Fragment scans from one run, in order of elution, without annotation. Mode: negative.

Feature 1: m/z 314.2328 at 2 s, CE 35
68.9942 | 29; 74.0655 | 16; 75.0072 | 22; 78.9209 | 16; 112.9844 | 66; 122.0347 | 25; 123.9006 | 100; 146.0881 | 18; 188.1459 | 16

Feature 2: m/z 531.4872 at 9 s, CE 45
63.9838 | 84; 70.9582 | 89; 94.1088 | 97; 108.9943 | 89; 506.7241 | 100

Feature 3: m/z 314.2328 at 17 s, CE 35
68.9943 | 32; 75.0073 | 28; 80.0332 | 17; 102.9362 | 18; 112.9846 | 46; 122.0350 | 25; 123.9009 | 100; 126.9043 | 20; 184.2145 | 18

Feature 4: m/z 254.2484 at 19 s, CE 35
65.9969 | 25; 68.9943 | 30; 72.8804 | 25; 73.0036 | 23; 112.9842 | 100; 137.8208 | 25; 153.9679 | 26; 236.7703 | 25

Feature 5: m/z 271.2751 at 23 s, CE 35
59.0123 | 70; 68.9943 | 86; 75.0827 | 52; 89.0230 | 75; 112.9845 | 72; 225.2223 | 100; 232.2548 | 51

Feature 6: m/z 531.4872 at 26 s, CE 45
72.0073 | 60; 73.0397 | 65; 87.0081 | 67; 142.0644 | 66; 145.0973 | 100; 180.2177 | 68; 186.1240 | 84

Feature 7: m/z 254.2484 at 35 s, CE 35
68.9943 | 44; 72.0076 | 4; 74.0234 | 4; 79.9560 | 12; 94.9237 | 7; 96.9207 | 4; 96.9589 | 4; 102.9555 | 49; 112.0368 | 13; 112.9844 | 100; 118.0498 | 49; 124.0061 | 5; 128.0344 | 8; 143.1065 | 5; 158.0427 | 22; 160.0382 | 31; 168.0269 | 8; 180.0656 | 8; 186.1135 | 4; 186.9284 | 10; 202.0328 | 8; 211.0967 | 5

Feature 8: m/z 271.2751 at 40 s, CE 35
59.0125 | 7; 71.0123 | 4; 79.9559 | 4; 89.0230 | 100; 112.9844 | 5; 124.0062 | 4; 135.0292 | 10; 200.1646 | 31; 209.1906 | 6; 253.1804 | 4

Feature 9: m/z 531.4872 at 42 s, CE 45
68.9942 | 100; 69.0335 | 35; 78.9575 | 94; 110.8999 | 29; 112.9845 | 62; 138.0336 | 30; 140.0107 | 54; 303.7842 | 32; 311.1676 | 32; 382.6712 | 28

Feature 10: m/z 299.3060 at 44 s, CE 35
65.0130 | 24; 76.0092 | 12; 78.9576 | 100; 89.0231 | 14; 96.9684 | 84; 112.9842 | 44; 118.0498 | 20; 183.0115 | 15; 185.0071 | 46; 237.2220 | 25; 282.9979 | 14

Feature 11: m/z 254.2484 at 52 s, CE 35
112.9840 | 100; 167.1077 | 97; 231.2664 | 98

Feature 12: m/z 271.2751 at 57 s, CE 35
53.9717 | 14; 55.8991 | 15; 59.0125 | 41; 68.0338 | 17; 74.0054 | 17; 89.0231 | 100; 112.9844 | 21; 200.1646 | 50; 225.2222 | 36

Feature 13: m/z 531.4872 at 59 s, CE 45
78.9576 | 38; 152.9950 | 100; 189.0569 | 38; 231.9085 | 25; 281.2506 | 49; 458.3967 | 27

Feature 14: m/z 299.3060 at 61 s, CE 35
59.0124 | 50; 65.0129 | 32; 68.9942 | 28; 78.9577 | 50; 90.1239 | 25; 96.9681 | 56; 104.8891 | 25; 112.9843 | 100; 137.1768 | 28; 253.2520 | 33; 281.2492 | 30

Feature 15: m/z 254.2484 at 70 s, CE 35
61.9667 | 55; 68.9943 | 58; 108.8816 | 55; 111.0194 | 46; 112.9845 | 56; 115.0021 | 77; 164.8788 | 49; 174.7992 | 63; 175.0240 | 100

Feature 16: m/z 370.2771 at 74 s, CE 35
59.0123 | 6; 61.0087 | 8; 71.0124 | 31; 74.0230 | 4; 85.0282 | 6; 89.0229 | 16; 101.0231 | 14; 114.0231 | 4; 115.0194 | 11; 119.0337 | 7; 131.0334 | 5; 163.0600 | 6; 171.0458 | 9; 181.0714 | 17; 188.0608 | 24; 189.0567 | 69; 190.0765 | 7; 191.0726 | 17; 206.0713 | 36; 207.0675 | 100; 308.2594 | 4; 353.1252 | 7

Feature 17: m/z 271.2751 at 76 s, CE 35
59.0124 | 100; 89.0231 | 5; 225.2223 | 15

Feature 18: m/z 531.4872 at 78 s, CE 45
59.0124 | 33; 61.9868 | 17; 71.0123 | 9; 78.9577 | 100; 96.9683 | 5; 112.0391 | 20; 115.0392 | 27; 152.9949 | 28; 189.0574 | 6; 239.2383 | 55; 251.2361 | 7; 462.8718 | 6

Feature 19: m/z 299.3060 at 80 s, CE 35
51.0300 | 21; 57.8947 | 21; 59.0122 | 87; 68.9942 | 36; 78.9575 | 39; 84.0075 | 47; 96.9678 | 46; 112.9844 | 100; 227.2005 | 55; 253.2535 | 33; 255.1971 | 30

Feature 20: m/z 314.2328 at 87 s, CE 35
68.9942 | 75; 75.0075 | 80; 102.9914 | 64; 112.9841 | 100; 128.9461 | 57; 136.0991 | 70; 142.1831 | 54

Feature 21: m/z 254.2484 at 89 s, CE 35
61.8458 | 32; 64.4740 | 33; 67.2046 | 33; 68.9947 | 38; 69.6804 | 32; 91.4849 | 100; 99.2538 | 36; 106.7355 | 45; 176.5885 | 41

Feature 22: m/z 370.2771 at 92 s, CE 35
59.0123 | 5; 61.0087 | 7; 71.0125 | 19; 85.0279 | 7; 89.0230 | 10; 101.0230 | 12; 115.0195 | 6; 119.0334 | 5; 171.0465 | 6; 181.0711 | 16; 188.0605 | 22; 189.0568 | 69; 190.0760 | 5; 191.0725 | 18; 206.0712 | 30; 207.0676 | 84; 307.3008 | 100; 308.3041 | 51; 325.3124 | 5; 351.2910 | 26; 352.2943 | 13; 353.1266 | 6

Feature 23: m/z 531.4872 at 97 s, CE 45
59.0124 | 51; 61.0089 | 14; 71.0125 | 32; 78.9576 | 100; 79.9558 | 12; 85.0282 | 20; 89.0233 | 16; 96.9586 | 12; 97.0281 | 11; 101.0229 | 21; 112.0390 | 31; 113.0234 | 19; 115.0197 | 12; 115.0387 | 15; 152.9952 | 24; 189.0571 | 57; 207.0677 | 28; 239.2380 | 43; 251.0151 | 12; 255.2335 | 14; 335.2957 | 18; 496.8328 | 13

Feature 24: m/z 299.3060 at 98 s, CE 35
57.0331 | 22; 59.0124 | 80; 65.0129 | 10; 68.9941 | 10; 75.0073 | 12; 78.9576 | 7; 84.0076 | 13; 84.0202 | 8; 96.9682 | 9; 112.9841 | 39; 223.8064 | 7; 225.2224 | 10; 227.2010 | 15; 237.2208 | 13; 252.2413 | 25; 253.2541 | 100; 254.2564 | 15; 255.2339 | 14; 263.2376 | 16; 273.0779 | 13; 281.2478 | 22; 297.2425 | 10

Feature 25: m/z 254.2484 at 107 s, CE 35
59.2182 | 41; 72.9915 | 53; 91.4848 | 100; 115.7051 | 46; 233.6366 | 51

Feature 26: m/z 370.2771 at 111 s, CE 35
59.0123 | 4; 60.0124 | 4; 61.0087 | 5; 71.0124 | 25; 85.0278 | 4; 89.0230 | 12; 97.0280 | 4; 101.0230 | 14; 115.0192 | 5; 119.0335 | 5; 129.0352 | 5; 163.0603 | 5; 171.0462 | 8; 181.0709 | 15; 188.0604 | 25; 189.0566 | 71; 190.0758 | 5; 191.0724 | 17; 206.0709 | 35; 207.0676 | 100; 283.2649 | 8; 353.1260 | 6

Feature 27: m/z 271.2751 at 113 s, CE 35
59.0125 | 28; 68.9943 | 12; 74.9749 | 10; 84.0079 | 18; 85.0977 | 12; 89.0229 | 45; 108.8959 | 11; 112.9844 | 13; 163.1161 | 10; 171.8236 | 11; 225.2218 | 100; 244.0625 | 31

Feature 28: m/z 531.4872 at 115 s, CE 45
59.0124 | 34; 61.9866 | 69; 71.0125 | 54; 78.9577 | 57; 84.9100 | 35; 90.0964 | 34; 115.9888 | 35; 157.1866 | 42; 189.0566 | 100; 191.7948 | 37; 207.0663 | 41; 268.0357 | 37; 432.2421 | 35

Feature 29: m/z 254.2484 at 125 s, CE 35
65.9971 | 90; 66.9628 | 57; 68.9942 | 65; 72.0231 | 64; 112.9843 | 100; 140.9751 | 67

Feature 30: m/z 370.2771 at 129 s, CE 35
59.0122 | 4; 61.0088 | 7; 71.0124 | 23; 85.0280 | 6; 89.0230 | 13; 97.0279 | 4; 101.0231 | 15; 115.0194 | 4; 119.0336 | 6; 129.0350 | 4; 131.0340 | 3; 163.0603 | 5; 171.0465 | 7; 181.0713 | 15; 188.0605 | 22; 189.0567 | 74; 190.0755 | 6; 191.0723 | 17; 206.0713 | 33; 207.0675 | 100; 267.2686 | 5; 353.1269 | 6

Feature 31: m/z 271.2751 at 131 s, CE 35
59.0123 | 31; 61.9870 | 13; 65.0131 | 14; 68.9941 | 15; 84.0074 | 27; 89.0230 | 16; 112.9843 | 15; 168.9359 | 10; 171.1588 | 11; 209.1918 | 15; 225.2220 | 100; 244.0634 | 37

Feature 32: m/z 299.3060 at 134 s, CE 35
59.0123 | 11; 61.9871 | 5; 68.9941 | 15; 84.0075 | 14; 112.9843 | 34; 160.1894 | 4; 240.7249 | 4; 253.2539 | 100; 254.2577 | 10; 273.0772 | 7; 273.9075 | 5

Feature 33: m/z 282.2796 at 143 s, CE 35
51.1991 | 34; 52.4038 | 37; 61.9868 | 66; 62.4694 | 48; 64.8365 | 51; 65.0130 | 44; 91.4839 | 100; 104.2976 | 42; 141.3712 | 44; 167.4436 | 51; 176.4211 | 47; 229.5184 | 49

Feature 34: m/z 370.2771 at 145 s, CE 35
59.0123 | 5; 61.0087 | 8; 71.0124 | 26; 85.0280 | 4; 89.0231 | 14; 97.0279 | 7; 101.0231 | 17; 114.0232 | 3; 115.0195 | 4; 119.0335 | 6; 163.0601 | 5; 171.0461 | 7; 181.0710 | 13; 188.0607 | 26; 189.0568 | 76; 190.0760 | 5; 191.0723 | 18; 206.0711 | 34; 207.0676 | 100; 353.1265 | 5

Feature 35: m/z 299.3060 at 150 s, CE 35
65.0131 | 23; 68.9941 | 39; 84.0076 | 18; 112.9842 | 100; 209.9299 | 14; 253.2532 | 40

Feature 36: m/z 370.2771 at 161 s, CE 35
59.0123 | 5; 61.0087 | 8; 71.0124 | 26; 85.0282 | 7; 89.0231 | 15; 97.0281 | 4; 101.0231 | 17; 112.9846 | 4; 115.0196 | 7; 119.0340 | 5; 129.0354 | 3; 149.0451 | 3; 163.0602 | 7; 171.0463 | 9; 181.0707 | 15; 188.0605 | 27; 189.0568 | 75; 190.0759 | 9; 191.0721 | 23; 206.0715 | 38; 207.0675 | 100; 353.1263 | 9

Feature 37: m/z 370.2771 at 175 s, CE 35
59.0122 | 4; 61.0087 | 8; 71.0124 | 22; 85.0087 | 4; 85.0279 | 5; 89.0229 | 12; 97.0280 | 5; 101.0232 | 16; 112.9843 | 7; 115.0189 | 4; 119.0335 | 8; 170.0493 | 4; 171.0459 | 8; 181.0714 | 18; 188.0609 | 23; 189.0568 | 83; 190.0757 | 7; 191.0728 | 22; 206.0716 | 30; 207.0676 | 100; 352.1300 | 7; 353.1275 | 8

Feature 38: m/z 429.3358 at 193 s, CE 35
72.0581 | 59; 83.0490 | 69; 101.0882 | 53; 126.9040 | 74; 159.8457 | 59; 162.8920 | 100; 197.2485 | 54

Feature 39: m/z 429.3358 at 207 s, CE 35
55.9208 | 78; 112.9842 | 100; 127.9536 | 77; 140.8653 | 83; 298.3666 | 85; 408.3538 | 80

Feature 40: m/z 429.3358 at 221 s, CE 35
61.9437 | 29; 61.9623 | 24; 67.2042 | 26; 71.9356 | 26; 91.4849 | 100; 110.2360 | 29; 131.6420 | 30; 143.1983 | 29

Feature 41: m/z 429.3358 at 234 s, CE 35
53.6788 | 22; 62.5594 | 29; 91.4845 | 100; 91.7320 | 29; 102.7462 | 26; 112.9838 | 30; 137.9529 | 25; 147.8411 | 30; 188.3814 | 28

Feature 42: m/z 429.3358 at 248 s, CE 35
112.9841 | 100; 231.7949 | 59; 288.9895 | 63; 296.6747 | 67

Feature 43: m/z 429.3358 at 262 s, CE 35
52.9653 | 66; 112.9848 | 80; 227.1586 | 86; 321.3162 | 100

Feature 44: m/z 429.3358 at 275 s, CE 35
50.2338 | 42; 57.4017 | 35; 91.4856 | 100; 112.9848 | 40; 139.1176 | 35; 356.3771 | 43

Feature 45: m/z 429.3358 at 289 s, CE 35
58.7825 | 25; 88.2615 | 35; 89.6617 | 26; 91.4846 | 100; 121.2622 | 27; 134.5661 | 29; 162.3020 | 33; 229.4492 | 31; 270.2644 | 29; 271.6385 | 28; 277.5270 | 33

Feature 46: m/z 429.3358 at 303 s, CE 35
61.9868 | 6; 68.9943 | 4; 87.0074 | 100; 89.0230 | 6; 112.9843 | 7

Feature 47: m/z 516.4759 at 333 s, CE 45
104.1063 | 78; 197.9816 | 100; 212.2315 | 97; 216.8286 | 74; 225.8889 | 77; 307.1953 | 85

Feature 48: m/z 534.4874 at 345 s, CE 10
76.8815 | 76; 182.9211 | 100; 190.1055 | 85; 218.2185 | 96; 234.0370 | 81; 244.2970 | 93; 394.7369 | 85

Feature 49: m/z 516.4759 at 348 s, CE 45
82.0132 | 71; 91.0862 | 83; 103.9340 | 70; 140.0826 | 76; 290.2034 | 100; 299.1082 | 87

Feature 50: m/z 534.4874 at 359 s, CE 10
61.9400 | 7; 72.0400 | 8; 84.0183 | 8; 259.1331 | 9; 298.9411 | 8; 398.0694 | 9; 534.4908 | 100

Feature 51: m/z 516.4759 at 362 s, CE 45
77.9279 | 74; 185.1424 | 97; 371.1995 | 95; 385.3744 | 100

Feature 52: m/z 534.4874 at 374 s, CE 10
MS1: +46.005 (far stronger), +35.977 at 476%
53.9314 | 5; 64.9933 | 7; 66.0200 | 7; 109.9452 | 7; 534.4905 | 100

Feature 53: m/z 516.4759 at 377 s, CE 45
60.8974 | 73; 96.0198 | 65; 104.9149 | 77; 164.9926 | 100; 407.4411 | 85; 491.3523 | 86

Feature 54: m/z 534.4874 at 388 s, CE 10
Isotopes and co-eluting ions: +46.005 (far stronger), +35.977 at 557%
76.0108 | 23; 190.9158 | 23; 405.2285 | 33; 459.3977 | 30; 534.4896 | 100

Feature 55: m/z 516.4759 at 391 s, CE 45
50.0704 | 20; 51.5581 | 22; 56.6239 | 24; 69.8290 | 23; 70.1682 | 25; 73.7560 | 26; 80.3032 | 26; 91.4858 | 100; 234.9158 | 28; 274.4802 | 32

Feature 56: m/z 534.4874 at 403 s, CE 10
219.8898 | 52; 309.9412 | 48; 344.2268 | 48; 353.1250 | 43; 361.8713 | 52; 510.9994 | 53; 534.4856 | 100

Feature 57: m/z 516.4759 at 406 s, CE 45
59.0276 | 63; 61.9349 | 69; 75.9019 | 77; 237.8102 | 86; 363.2893 | 88; 387.4058 | 100; 473.1726 | 81

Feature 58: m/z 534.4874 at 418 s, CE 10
63.9261 | 59; 67.9789 | 47; 71.9777 | 49; 95.0526 | 49; 136.9179 | 53; 446.9068 | 57; 534.4912 | 100

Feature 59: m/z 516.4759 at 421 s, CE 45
59.0415 | 24; 75.7836 | 24; 83.3662 | 27; 91.4837 | 100; 445.7905 | 29

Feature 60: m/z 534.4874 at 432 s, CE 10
68.5260 | 19; 72.6140 | 18; 91.4853 | 100; 155.9102 | 20; 180.9823 | 24; 241.1844 | 26

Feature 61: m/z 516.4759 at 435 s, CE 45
50.6585 | 23; 54.3715 | 21; 64.1750 | 25; 64.5604 | 26; 69.7887 | 24; 71.2932 | 28; 77.0040 | 23; 91.4833 | 100; 99.7489 | 29; 131.6290 | 34; 169.6362 | 27; 388.9761 | 32; 500.8560 | 35

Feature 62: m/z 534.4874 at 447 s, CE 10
68.0391 | 74; 90.0283 | 86; 257.0260 | 100; 534.4830 | 99

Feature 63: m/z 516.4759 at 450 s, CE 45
55.9601 | 88; 62.9703 | 71; 63.0391 | 67; 105.0822 | 80; 132.9749 | 82; 153.1252 | 89; 315.1417 | 92; 337.8392 | 100; 508.4811 | 94

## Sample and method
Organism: Homo sapiens
Instrument: Thermo LTQ XL
Sample: material: lung tissue; chromatography: Reversed phase; ACQUITY UPLC BEH C18 (50 x 2.1mm,1.7um)
Dataset: Tissue Lipidomic Profiling for Detection of Non-Small Cell Lung Cancer
